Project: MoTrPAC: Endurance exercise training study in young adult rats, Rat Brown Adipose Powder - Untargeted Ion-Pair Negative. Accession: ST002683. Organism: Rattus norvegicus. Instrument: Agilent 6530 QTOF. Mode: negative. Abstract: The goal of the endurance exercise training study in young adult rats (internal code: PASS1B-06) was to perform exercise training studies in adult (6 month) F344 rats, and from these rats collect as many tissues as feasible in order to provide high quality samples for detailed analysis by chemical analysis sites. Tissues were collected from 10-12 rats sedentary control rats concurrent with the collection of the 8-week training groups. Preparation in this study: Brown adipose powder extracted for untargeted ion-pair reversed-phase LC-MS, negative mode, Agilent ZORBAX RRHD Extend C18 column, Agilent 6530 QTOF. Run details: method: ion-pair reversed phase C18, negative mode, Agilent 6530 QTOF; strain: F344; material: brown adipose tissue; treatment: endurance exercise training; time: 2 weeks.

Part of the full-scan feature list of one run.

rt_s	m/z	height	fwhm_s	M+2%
650	1055.938	3.3e3	5	-
650	417.134	2.3e3	4	-
650	1077.920	2.3e3	4	-
651	1033.954	4.9e3	5	-
651	426.037	4.0e3	5	-
651	719.931	2.5e3	5	-
654	1072.913	6.8e3	16	-
654	1045.959	2.8e3	3	-
656	621.928	5.7e3	11	-
656	524.963	4.4e3	6	-
656	1028.982	3.8e3	11	-
656	1023.976	3.5e3	10	-
656	529.975	3.2e3	19	-
656	79.329	2.6e3	6	-
657	1036.970	8.8e3	17	-
657	521.007	7.8e3	11	-
657	561.908	5.7e3	13	50
657	1028.003	5.1e3	8	-
657	778.461	3.4e3	6	-
657	77.310	2.8e3	6	-
657	79.417	2.6e3	7	-
657	51.369	2.5e3	6	-
657	77.398	2.5e3	6	-
657	78.712	2.3e3	5	-
657	623.921	2.2e3	19	-
657	81.367	2.2e3	8	-
657	80.832	2.1e3	5	-
657	885.112	2.1e3	8	-
658	771.949	7.1e3	6	-
658	652.046	6.1e3	6	-
658	77.485	3.7e3	7	-
658	79.240	2.2e3	9	-
658	1159.041	2.2e3	5	-
658	158.926	2.2e3	13	-
658	1032.463	2.0e3	7	-
659	1035.468	3.1e3	16	-
659	789.451	2.7e3	8	-
659	933.018	2.4e3	18	-
663	528.973	9.9e3	21	-
663	739.203	5.3e3	20	-
663	426.022	3.9e3	54	-
665	532.445	5.7e3	11	-
665	835.041	5.2e3	7	-
665	1058.949	2.3e3	13	-
666	1063.902	7.7e3	10	-
666	618.922	6.6e3	11	-
666	812.399	3.1e3	8	-
666	1118.807	2.3e3	8	-
666	1061.922	2.1e3	7	-
667	576.911	5.6e3	11	16
667	1050.432	2.9e3	9	-
667	556.905	2.5e3	10	-
667	796.933	2.4e3	9	-
667	619.916	2.3e3	8	-
668	1061.422	3.5e3	9	-
668	1072.412	2.2e3	7	-
669	1078.930	8.6e3	10	19
669	643.878	5.3e3	10	-
669	640.902	3.3e3	11	-
670	549.953	4.2e3	17	-
670	1109.858	3.8e3	9	-
670	547.156	2.9e3	6	-
670	706.874	2.6e3	8	-
671	749.925	7.4e3	12	24
671	749.249	6.1e3	5	-
671	462.191	3.0e3	12	-
671	1194.835	2.2e3	7	-
672	634.931	6.4e3	9	-
672	1100.912	4.0e3	7	-
672	187.007	2.8e3	4	-
672	697.926	2.6e3	10	-
672	1122.893	2.4e3	8	21
672	697.156	2.2e3	22	-
672	728.855	2.2e3	9	-
673	590.961	8.7e3	5	-
673	823.109	8.0e3	6	13
673	792.176	6.6e3	7	-
673	194.989	4.9e3	8	-
673	395.149	4.2e3	13	-
673	116.929	2.9e3	11	-
673	379.297	2.6e3	8	-
673	908.082	2.3e3	7	-
673	760.108	2.1e3	6	-
673	459.193	2.0e3	7	-
674	115.921	8.3e3	9	-
674	800.145	6.9e3	6	-
674	719.907	6.4e3	7	-
674	161.914	3.7e3	9	-
674	241.011	3.2e3	8	-
674	804.886	3.2e3	8	-
675	951.136	9.2e3	6	24
675	100.934	6.4e3	10	-
675	945.134	4.7e3	6	27
675	62.988	4.1e3	9	-
675	126.989	4.1e3	9	-
675	146.966	3.6e3	7	-
675	128.950	2.7e3	9	-
675	889.863	2.3e3	9	-
675	112.986	2.3e3	7	-
676	63.993	6.1e3	9	-
676	561.540	5.7e3	7	-
676	1146.068	5.6e3	8	27
676	62.989	3.8e3	12	-
676	125.984	2.3e3	9	-
677	226.995	4.5e3	6	-
678	1097.631	5.5e3	5	-
678	1108.622	2.6e3	5	-
679	1093.658	6.7e3	5	-
679	1159.101	6.2e3	6	20
679	546.075	5.3e3	6	-
679	838.128	4.5e3	6	-
679	1104.146	3.0e3	5	-
679	207.011	2.1e3	6	-
679	1131.103	2.0e3	6	34
681	940.620	7.4e3	5	-
681	951.611	2.4e3	4	-
682	59.014	1.1e4	10	-
682	941.119	4.0e3	4	-
682	1014.150	3.7e3	6	-
682	814.089	2.3e3	6	-
683	852.139	9.2e3	6	12
683	1171.640	8.1e3	5	-
683	1182.630	7.8e3	5	-
683	999.316	5.6e3	8	21
683	382.549	5.3e3	6	-
683	867.044	2.7e3	7	-
683	886.059	2.5e3	8	-
683	1041.582	2.1e3	5	-
684	1193.623	4.3e3	5	-
684	799.080	3.0e3	6	-
684	957.269	2.2e3	7	-
684	1084.293	2.2e3	7	-
685	798.092	2.2e3	6	-
685	1052.572	2.1e3	6	-
687	1064.998	5.2e3	5	-
687	1149.976	3.2e3	5	-
687	415.211	2.3e3	5	-
689	866.121	7.5e3	5	16
689	402.296	6.1e3	9	-
689	399.322	5.9e3	8	-
689	339.301	2.7e3	10	-
689	888.103	2.2e3	5	-
690	937.058	1.1e4	7	16
690	1022.036	6.3e3	6	-
690	432.181	6.0e3	6	12
690	1191.990	2.5e3	7	23
690	874.088	2.5e3	5	-
691	1107.011	3.9e3	7	-
692	1055.346	5.0e3	5	19
692	719.907	3.5e3	34	-
692	369.240	2.9e3	5	-
692	1162.308	2.8e3	4	-
693	366.265	1.0e4	6	-
693	753.218	2.6e3	5	-
694	910.148	2.2e3	7	-
695	866.156	4.7e3	4	-
696	818.012	4.4e3	9	-
699	560.589	2.6e3	5	-
700	1122.189	5.7e3	7	30
700	1144.171	2.9e3	7	-
700	866.142	2.7e3	4	-
700	343.260	2.6e3	6	-
700	974.840	2.2e3	16	-
701	477.185	8.0e3	5	-
701	804.884	3.0e3	22	-
701	889.863	2.3e3	26	-
702	168.990	6.5e3	6	-
704	1166.770	2.1e3	31	-
705	784.150	5.6e3	6	10
705	357.312	3.7e3	7	-
707	756.184	3.8e3	5	-
708	485.335	2.6e3	9	-
708	465.228	2.4e3	5	-
709	725.118	4.2e3	10	-
710	844.116	2.3e3	5	-
711	339.302	9.7e3	7	-
711	822.135	6.0e3	6	15
711	259.001	2.4e3	11	-
712	99.926	2.3e3	4	-
715	244.986	5.9e3	9	-
718	741.809	5.9e3	33	-
718	343.260	5.9e3	8	-
718	911.765	4.6e3	23	-
718	864.181	4.1e3	7	14
718	180.990	3.0e3	11	-
719	509.190	2.2e3	6	-
721	486.876	8.4e3	33	-
721	571.854	7.8e3	33	-
721	826.787	5.0e3	30	-
721	357.312	3.2e3	8	-
722	880.176	3.4e3	7	-
723	996.743	4.2e3	22	-
723	1081.720	3.6e3	17	-
723	1166.700	2.6e3	18	-
725	656.832	6.9e3	32	-
727	432.272	7.0e3	8	-
727	141.017	3.4e3	10	-
727	143.992	3.0e3	10	-
727	305.022	2.3e3	15	-
727	390.001	2.0e3	9	-
728	545.019	2.0e3	6	-
729	381.010	5.8e3	11	-
729	299.007	5.2e3	15	-
729	383.985	4.2e3	9	-
729	463.021	3.3e3	51	-
729	465.989	3.3e3	9	-
730	217.004	1.0e4	11	-
730	381.013	3.0e3	31	-
730	374.996	2.8e3	10	-
731	858.131	8.2e3	6	19
731	219.978	6.1e3	12	-
731	222.953	4.3e3	16	-
731	480.860	3.6e3	30	-
731	937.091	3.0e3	6	-
731	889.060	2.9e3	8	-
732	559.820	2.4e3	9	-
732	729.777	2.3e3	11	-
732	377.968	2.2e3	8	-
732	880.114	2.1e3	6	-
733	301.981	3.0e3	11	-
733	644.798	2.9e3	12	-
733	814.752	2.5e3	13	-
734	395.882	6.6e3	16	-
734	310.905	6.1e3	14	-
734	565.838	5.3e3	22	-
734	650.815	4.8e3	34	-
734	984.707	2.4e3	16	-
736	389.241	4.4e3	8	-
737	848.149	3.3e3	7	-
738	430.329	4.7e3	5	-
739	735.792	4.2e3	23	-
739	386.230	2.4e3	7	-
739	427.355	2.2e3	6	-
740	905.747	3.4e3	50	-
742	210.150	5.7e3	6	-
742	990.724	2.7e3	23	-
743	820.769	3.9e3	47	-
743	408.055	3.8e3	5	-
743	343.260	2.6e3	7	-
743	391.005	2.2e3	11	-
744	1075.702	2.1e3	16	-
746	1160.679	2.2e3	47	-
747	414.261	9.9e3	6	-
747	748.154	2.2e3	5	-
748	850.166	5.4e3	8	16
748	924.126	3.4e3	6	-
748	1094.081	2.7e3	6	-
748	918.108	2.0e3	6	-
749	1009.103	2.6e3	7	-
749	559.038	2.4e3	13	-
749	405.229	2.1e3	4	-
750	387.024	2.5e3	37	-
753	513.022	2.5e3	25	-
753	431.025	2.2e3	14	-
754	465.026	2.0e3	6	-
758	514.284	2.4e3	5	-
758	391.003	2.2e3	13	-
759	512.269	4.0e3	6	-
759	501.029	2.7e3	8	-
759	484.375	2.5e3	6	-
760	454.051	3.0e3	7	-
760	473.020	2.3e3	23	-
762	507.032	2.7e3	6	-
764	465.026	2.6e3	9	-
764	479.027	2.5e3	17	-
765	475.028	2.6e3	8	-
765	509.034	2.6e3	20	-
765	449.019	2.5e3	31	-
765	523.034	2.5e3	19	-
765	403.008	2.1e3	11	-
766	505.031	2.1e3	9	-
766	447.019	2.1e3	16	-
767	499.025	2.9e3	16	-
767	553.035	2.2e3	22	-
768	517.026	2.8e3	4	-
768	503.023	2.7e3	20	-
768	467.021	2.6e3	25	-
768	447.023	2.5e3	23	-
768	451.025	2.4e3	23	-
768	485.023	2.2e3	30	-
769	469.025	3.3e3	32	-
769	529.031	2.9e3	20	-
770	423.011	2.8e3	47	-
770	541.029	2.8e3	40	-
770	405.018	2.4e3	37	-
770	641.041	2.4e3	10	-
770	506.002	2.1e3	10	-
771	886.162	4.0e3	6	-
771	437.023	3.2e3	32	-
771	609.034	2.7e3	20	-
771	523.028	2.5e3	5	-
771	571.038	2.4e3	27	-
771	425.338	2.3e3	8	-
771	525.037	2.3e3	15	-
771	363.009	2.2e3	25	-
772	481.025	3.0e3	11	-
772	575.037	2.6e3	15	-
772	489.021	2.5e3	32	-
772	431.288	2.5e3	7	-
772	431.020	2.4e3	10	-
772	459.025	2.3e3	11	-
772	647.036	2.2e3	19	-
773	527.032	3.2e3	31	-
773	515.030	2.9e3	23	-
773	477.029	2.5e3	43	-
773	631.034	2.5e3	10	-
773	307.001	2.1e3	20	-
773	417.017	2.1e3	30	-
774	473.014	3.0e3	16	-
774	400.246	2.5e3	5	-
775	449.024	2.4e3	19	-
775	669.038	2.2e3	9	-
775	358.999	2.1e3	23	-
775	429.013	2.0e3	25	-
777	511.027	2.9e3	42	-
778	561.031	3.0e3	25	-
778	495.023	3.0e3	15	-
778	547.031	2.9e3	24	-
778	433.011	2.3e3	28	-
779	519.028	4.0e3	24	-
779	409.004	2.5e3	14	-
779	705.035	2.4e3	15	-
780	440.225	3.3e3	5	-
780	557.032	2.8e3	14	-
780	673.034	2.5e3	15	-
780	555.352	2.4e3	5	-
781	558.328	5.1e3	7	-
781	455.016	4.4e3	41	-
781	428.277	3.7e3	6	-
781	637.038	2.6e3	20	-
781	525.030	2.5e3	18	-
781	459.015	2.4e3	15	-
781	401.008	2.3e3	11	-
781	479.022	2.2e3	6	-
782	533.027	3.3e3	24	-
782	491.018	3.1e3	12	-
782	477.020	3.1e3	12	-
782	657.038	2.6e3	17	-
782	437.018	2.5e3	12	-
782	625.041	2.5e3	18	-
782	731.042	2.4e3	10	-
782	833.040	2.1e3	9	-
783	467.014	3.0e3	48	-
783	391.006	2.6e3	31	-
783	596.036	2.2e3	26	-
783	369.002	2.1e3	12	-
783	576.036	2.1e3	7	-
783	427.011	2.0e3	25	-
784	561.026	3.5e3	22	-
784	687.035	2.9e3	11	-
784	509.025	2.8e3	35	-
784	461.014	2.5e3	29	-
784	532.025	2.4e3	47	-
784	835.051	2.3e3	15	-
784	610.036	2.3e3	16	-
784	421.010	2.2e3	61	-
784	405.013	2.1e3	15	-
785	143.108	4.9e3	4	-
785	537.025	3.8e3	26	-
785	501.026	3.4e3	24	-
785	401.339	3.1e3	10	-
785	507.027	2.7e3	31	-
785	343.260	2.5e3	6	-
785	435.015	2.3e3	21	-
786	539.030	2.8e3	15	-
786	471.012	2.7e3	23	-
786	829.050	2.3e3	17	-
786	413.007	2.1e3	17	-
787	251.096	7.4e3	5	-
787	385.271	5.9e3	7	-
787	487.020	4.8e3	40	-
787	559.029	3.5e3	46	-
787	517.021	3.3e3	31	-
787	475.014	2.5e3	21	-
787	554.018	2.4e3	31	-
787	506.015	2.2e3	7	-
787	598.037	2.2e3	6	-
788	473.008	3.5e3	37	-
788	463.017	2.4e3	24	-
788	471.017	2.3e3	18	-
789	523.019	3.4e3	21	-
789	491.008	3.0e3	48	-
789	819.039	2.8e3	10	-
789	453.013	2.5e3	23	-
789	618.034	2.3e3	11	-
789	518.014	2.2e3	21	-
789	606.038	2.1e3	26	-
790	378.153	4.6e3	5	-
790	609.037	3.7e3	15	-
790	545.023	3.6e3	22	-
790	493.017	3.4e3	6	-
790	529.024	3.4e3	24	-
790	441.006	3.3e3	42	-
790	501.021	3.1e3	17	-
790	481.018	2.9e3	25	-
790	605.033	2.9e3	31	-
790	558.327	2.6e3	4	-
790	479.017	2.5e3	24	-
790	445.012	2.4e3	27	-
790	419.008	2.3e3	20	-
